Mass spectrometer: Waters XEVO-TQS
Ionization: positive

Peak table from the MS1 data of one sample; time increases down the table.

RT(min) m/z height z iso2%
4.54 286.947 7.0e6 - -
4.54 288.163 6.9e6 - -
4.54 314.917 6.6e6 - -
4.54 190.875 5.8e6 - -
4.54 387.115 5.4e6 - -
4.54 302.116 5.2e6 - -
4.54 311.909 5.0e6 - -
4.54 147.096 4.9e6 - -
4.54 386.795 4.8e6 - -
4.54 331.174 4.4e6 - -
4.54 345.512 4.3e6 - -
4.54 262.817 4.2e6 - -
4.54 387.179 3.8e6 - -
4.59 288.611 7.1e6 - -
4.59 315.045 6.5e6 - -
4.59 167.001 6.5e6 - -
4.59 301.988 6.1e6 - -
4.59 166.745 6.1e6 - -
4.59 166.681 5.8e6 - -
4.59 302.948 5.2e6 - -
4.59 263.009 5.2e6 - -
4.59 301.668 4.8e6 - -
4.59 403.180 4.6e6 - -
4.59 432.047 4.5e6 - -
4.59 500.660 4.3e6 - -
4.59 226.142 3.7e6 - -
4.64 247.136 7.0e6 - -
4.64 314.661 6.9e6 - -
4.64 314.853 6.4e6 - -
4.64 146.712 6.1e6 - -
4.64 274.850 6.1e6 - -
4.64 314.725 5.8e6 - -
4.64 330.086 5.5e6 - -
4.64 121.750 5.5e6 - -
4.64 395.308 5.4e6 - -
4.64 223.774 5.2e6 - -
4.64 315.173 5.2e6 - -
4.64 191.195 4.6e6 - -
4.64 225.886 4.6e6 - -
4.64 262.945 4.2e6 - -
